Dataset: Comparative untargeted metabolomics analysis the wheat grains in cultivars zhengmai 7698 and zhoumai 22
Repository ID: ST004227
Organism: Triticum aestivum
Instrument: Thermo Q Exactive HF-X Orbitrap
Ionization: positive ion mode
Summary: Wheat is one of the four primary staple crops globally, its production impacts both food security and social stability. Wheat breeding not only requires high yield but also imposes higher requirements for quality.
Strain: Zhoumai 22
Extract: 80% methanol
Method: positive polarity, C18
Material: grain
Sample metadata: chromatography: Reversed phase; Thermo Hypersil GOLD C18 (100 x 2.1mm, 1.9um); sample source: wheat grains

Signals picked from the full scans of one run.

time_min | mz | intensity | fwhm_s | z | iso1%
10.47 | 515.2753 | 4.1e6 | 5 | - | -
10.48 | 339.2884 | 6.0e6 | 6 | - | -
10.48 | 448.2604 | 5.4e6 | 3 | - | -
10.48 | 356.2925 | 5.1e6 | 8 | - | -
10.48 | 995.5918 | 4.8e6 | 17 | - | -
10.49 | 764.5194 | 1.4e7 | 17 | 1 | 42
10.49 | 455.3340 | 8.0e6 | 6 | 1 | 28
10.49 | 483.3451 | 3.9e6 | 16 | - | -
10.50 | 732.6260 | 1.4e7 | 3 | 1 | 51
10.50 | 379.3183 | 1.2e7 | 5 | 1 | 30
10.50 | 566.8882 | 6.2e6 | 7 | - | -
10.50 | 549.3770 | 4.9e6 | 5 | 1 | 43
10.50 | 447.4593 | 3.8e6 | 5 | - | -
10.50 | 896.4610 | 3.8e6 | 8 | 1 | 56
10.51 | 498.9015 | 8.4e6 | 8 | - | -
10.51 | 424.8970 | 6.0e6 | 6 | - | -
10.51 | 413.3024 | 4.8e6 | 5 | - | -
10.51 | 702.8641 | 3.8e6 | 6 | - | -
10.52 | 368.2473 | 2.4e7 | 5 | 1 | 25
10.52 | 443.3518 | 2.3e7 | 6 | 1 | 35
10.52 | 374.2640 | 1.5e7 | 5 | 1 | 32
10.52 | 400.2737 | 1.1e7 | 6 | 1 | 25
10.52 | 664.5845 | 9.4e6 | 5 | 1 | 35
10.52 | 221.6338 | 4.9e6 | 15 | - | -
10.52 | 436.2352 | 4.2e6 | 5 | - | -
10.53 | 430.9139 | 1.6e7 | 7 | - | -
10.53 | 828.4735 | 6.7e6 | 9 | - | -
10.53 | 443.2688 | 6.2e6 | 5 | - | -
10.53 | 405.2763 | 6.2e6 | 6 | - | -
10.53 | 322.2513 | 6.1e6 | 6 | - | -
10.53 | 585.4487 | 5.7e6 | 9 | 1 | 34
10.53 | 416.3215 | 4.1e6 | 5 | - | -
10.54 | 707.1688 | 2.2e7 | 5 | 1 | 68
10.54 | 748.6212 | 7.2e6 | 5 | 1 | 47
10.54 | 884.5336 | 5.5e6 | 34 | - | -
10.54 | 443.3340 | 4.8e6 | 92 | - | -
10.54 | 356.9098 | 3.8e6 | 8 | - | -
10.55 | 634.8764 | 5.4e6 | 6 | - | -
10.55 | 702.2136 | 4.1e6 | 5 | 1 | 60
10.55 | 284.3293 | 6.8e6 | 3 | - | -
10.55 | 284.2539 | 4.8e6 | 4 | - | -
10.55 | 505.1908 | 4.6e6 | 5 | - | -
10.56 | 415.2219 | 2.2e7 | 8 | 1 | 25
10.56 | 451.3184 | 9.6e6 | 5 | 1 | 33
10.56 | 905.5124 | 8.2e6 | 24 | - | -
10.57 | 467.2440 | 1.5e7 | 5 | 1 | 34
10.57 | 463.2815 | 1.0e7 | 13 | - | -
10.57 | 149.0233 | 8.6e6 | 6 | - | -
10.57 | 495.3081 | 6.6e6 | 5 | - | -
10.57 | 862.6621 | 5.1e6 | 24 | - | -
10.57 | 667.4545 | 5.0e6 | 5 | 1 | 49
10.57 | 696.5533 | 3.9e6 | 3 | - | -
10.58 | 631.4917 | 1.8e7 | 16 | 1 | 38
10.58 | 391.2841 | 1.3e7 | 6 | 1 | 21
10.58 | 744.5526 | 7.8e6 | 22 | - | -
10.58 | 614.3404 | 4.3e6 | 8 | - | -
10.59 | 389.1975 | 9.0e6 | 5 | 1 | 21
10.59 | 369.2848 | 8.4e6 | 6 | 1 | 36
10.59 | 487.2792 | 6.2e6 | 6 | 1 | 30
10.59 | 919.7282 | 6.1e6 | 8 | 1 | 35
10.59 | 181.0496 | 5.5e6 | 7 | - | -
10.59 | 1112.8204 | 5.2e6 | 5 | 1 | 53
10.59 | 929.2249 | 5.1e6 | 7 | 1 | 82
10.59 | 609.4844 | 3.8e6 | 3 | - | -
10.60 | 941.6169 | 2.7e7 | 10 | 1 | 52
10.60 | 613.4803 | 2.6e7 | 17 | 1 | 39
10.60 | 936.7344 | 2.0e7 | 13 | - | -
10.60 | 699.4518 | 1.8e7 | 4 | 1 | 42
10.60 | 321.2102 | 1.5e7 | 5 | 1 | 21
10.60 | 603.4657 | 1.1e7 | 4 | 1 | 39
10.60 | 663.4808 | 9.4e6 | 6 | 1 | 44
10.60 | 163.0390 | 8.7e6 | 8 | - | -
10.60 | 457.1844 | 7.6e6 | 6 | - | -
10.60 | 525.1725 | 6.0e6 | 8 | - | -
10.60 | 385.2623 | 5.9e6 | 5 | - | -
10.60 | 625.4475 | 5.8e6 | 4 | 1 | 45
10.60 | 855.2061 | 5.6e6 | 8 | 1 | 61
10.60 | 811.5948 | 5.4e6 | 6 | - | -
10.60 | 764.5639 | 5.3e6 | 7 | 1 | 48
10.60 | 339.2206 | 4.9e6 | 5 | - | -
10.60 | 859.6416 | 4.8e6 | 13 | 1 | 47
10.60 | 835.4265 | 4.8e6 | 5 | 1 | 40
10.60 | 953.7383 | 4.2e6 | 8 | 1 | 55
10.60 | 767.4399 | 3.9e6 | 5 | 1 | 48
10.60 | 377.2433 | 3.8e6 | 4 | - | -
10.60 | 551.5031 | 3.7e6 | 16 | - | -
10.60 | 903.4135 | 3.7e6 | 5 | 1 | 46
10.61 | 463.3182 | 1.3e7 | 6 | 1 | 32
10.61 | 766.5351 | 6.9e6 | 20 | 1 | 53
10.61 | 667.1638 | 5.9e6 | 9 | - | -
10.61 | 441.3355 | 5.5e6 | 4 | 1 | 35
10.61 | 355.2603 | 4.1e6 | 4 | - | -
10.62 | 531.1891 | 7.8e6 | 7 | - | -
10.62 | 599.1769 | 7.0e6 | 9 | 1 | 24
10.62 | 371.2928 | 4.4e6 | 5 | - | -
10.64 | 256.2635 | 1.3e7 | 6 | 1 | 17
10.64 | 671.4849 | 9.2e6 | 7 | - | -
10.64 | 889.6889 | 4.5e6 | 32 | - | -
10.64 | 736.4890 | 4.2e6 | 21 | 1 | 48
10.65 | 519.2608 | 2.0e7 | 7 | 1 | 34
10.65 | 784.4867 | 1.5e7 | 31 | 1 | 45
10.65 | 497.2794 | 1.2e7 | 7 | 1 | 35
10.65 | 685.5356 | 1.1e7 | 3 | 1 | 54
10.65 | 397.2722 | 1.0e7 | 6 | 1 | 30
10.65 | 629.5110 | 8.4e6 | 9 | 1 | 51
10.65 | 937.7388 | 8.4e6 | 11 | - | -
10.65 | 679.5178 | 5.8e6 | 3 | - | -
10.65 | 435.3234 | 3.8e6 | 10 | - | -
10.65 | 365.3035 | 3.7e6 | 6 | - | -
10.66 | 665.4962 | 1.2e7 | 10 | 1 | 38
10.66 | 376.3413 | 1.2e7 | 5 | 1 | 32
10.66 | 439.3183 | 7.9e6 | 6 | - | -
10.66 | 771.5743 | 4.2e6 | 4 | - | -
10.67 | 378.2891 | 1.1e7 | 5 | 2 | 58
10.67 | 299.2940 | 9.7e6 | 6 | - | -
10.67 | 427.2895 | 8.9e6 | 4 | - | -
10.67 | 571.2196 | 5.1e6 | 6 | - | -
10.67 | 221.6377 | 4.2e6 | 5 | - | -
10.67 | 833.5392 | 4.2e6 | 8 | - | -
10.67 | 593.5971 | 4.1e6 | 6 | - | -
10.68 | 267.2684 | 1.6e7 | 6 | 1 | 22
10.68 | 371.3163 | 1.4e7 | 9 | - | -
10.68 | 403.2785 | 9.8e6 | 5 | - | -
10.68 | 485.3607 | 9.0e6 | 9 | - | -
10.68 | 592.3980 | 5.9e6 | 6 | - | -
10.69 | 335.3032 | 1.1e7 | 7 | - | -
10.69 | 517.2723 | 8.8e6 | 5 | - | -
10.69 | 332.3359 | 8.3e6 | 6 | - | -
10.69 | 465.2487 | 6.0e6 | 6 | - | -
10.69 | 331.9150 | 6.0e6 | 6 | - | -
10.69 | 511.2552 | 5.3e6 | 7 | - | -
10.69 | 532.9408 | 4.9e6 | 3 | - | -
10.69 | 205.1953 | 4.5e6 | 2 | - | -
10.69 | 752.5708 | 4.5e6 | 3 | - | -
10.69 | 355.2513 | 4.3e6 | 7 | - | -
10.69 | 309.9704 | 4.2e6 | 6 | - | -
10.69 | 223.2057 | 4.0e6 | 4 | - | -
10.69 | 744.6630 | 4.0e6 | 7 | - | -
10.70 | 332.3224 | 2.1e7 | 7 | 1 | 19
10.70 | 198.1854 | 1.5e7 | 6 | 1 | 15
10.70 | 184.1697 | 1.2e7 | 6 | - | -
10.70 | 353.7875 | 7.9e6 | 6 | 2 | 55
10.70 | 221.6309 | 7.0e6 | 6 | - | -
10.70 | 135.1168 | 6.9e6 | 6 | - | -
10.70 | 149.1325 | 6.6e6 | 5 | - | -
10.70 | 533.3804 | 5.9e6 | 6 | - | -
10.70 | 268.2999 | 5.2e6 | 5 | - | -
10.70 | 533.2369 | 4.9e6 | 6 | - | -
10.70 | 121.1013 | 4.5e6 | 6 | - | -
10.70 | 163.1482 | 4.3e6 | 6 | - | -
10.71 | 254.2480 | 2.3e7 | 6 | 1 | 15
10.71 | 240.2322 | 2.2e7 | 6 | 1 | 16
10.71 | 268.2634 | 2.0e7 | 6 | 1 | 21
10.71 | 212.2009 | 1.6e7 | 6 | 1 | 18
10.71 | 221.6345 | 9.6e6 | 7 | - | -
10.71 | 702.6010 | 6.8e6 | 9 | 1 | 51
10.71 | 128.1070 | 5.9e6 | 6 | - | -
10.71 | 424.8967 | 5.1e6 | 37 | - | -
10.71 | 372.3188 | 4.3e6 | 9 | - | -
10.71 | 330.6832 | 4.1e6 | 6 | - | -
10.71 | 292.2998 | 4.1e6 | 6 | - | -
10.71 | 177.1639 | 4.0e6 | 5 | - | -
10.72 | 226.2166 | 1.9e7 | 6 | 1 | 17
10.72 | 170.1540 | 8.4e6 | 6 | - | -
10.72 | 142.1227 | 6.0e6 | 6 | - | -
10.72 | 156.1384 | 5.4e6 | 6 | - | -
10.72 | 329.2845 | 4.8e6 | 5 | - | -
10.72 | 114.0916 | 4.8e6 | 6 | - | -
10.72 | 410.3103 | 4.4e6 | 6 | - | -
10.73 | 348.2656 | 9.1e6 | 10 | - | -
10.73 | 437.1925 | 5.1e6 | 20 | - | -
10.73 | 736.6074 | 4.9e6 | 12 | 1 | 70
10.74 | 468.2674 | 4.6e6 | 7 | - | -
10.74 | 732.5541 | 4.1e6 | 18 | - | -
10.75 | 311.2190 | 6.6e6 | 102 | - | -
10.76 | 347.2916 | 2.1e7 | 5 | 1 | 20
10.76 | 803.5358 | 1.7e7 | 17 | - | -
10.76 | 573.3728 | 4.3e6 | 7 | - | -
10.76 | 462.2509 | 4.0e6 | 7 | - | -
10.76 | 177.0547 | 3.8e6 | 12 | - | -
10.77 | 550.3869 | 1.5e7 | 9 | 1 | 54
10.77 | 740.5642 | 7.7e6 | 10 | 1 | 52
10.77 | 332.2358 | 6.2e6 | 4 | - | -
10.77 | 535.3960 | 5.1e6 | 8 | - | -
10.79 | 572.3691 | 1.0e7 | 8 | - | -
10.79 | 902.8166 | 5.1e6 | 9 | - | -
10.79 | 615.4362 | 8.2e6 | 12 | - | -
10.79 | 615.4466 | 6.2e6 | 9 | - | -
10.80 | 815.5268 | 6.5e6 | 8 | 1 | 52
10.80 | 185.1149 | 6.1e6 | 95 | - | -
10.80 | 835.5531 | 4.3e6 | 5 | - | -
10.81 | 601.4435 | 1.0e7 | 6 | - | -
10.81 | 332.3108 | 8.7e6 | 2 | - | -
10.81 | 730.3518 | 6.2e6 | 11 | - | -
10.82 | 625.3816 | 9.8e6 | 6 | 1 | 45
10.82 | 659.4493 | 6.2e6 | 13 | 1 | 47
10.82 | 616.4394 | 4.4e6 | 9 | - | -
10.83 | 495.2995 | 1.9e7 | 5 | 1 | 34
10.83 | 661.4644 | 1.5e7 | 9 | 1 | 37
10.83 | 397.3466 | 9.0e6 | 8 | 1 | 33
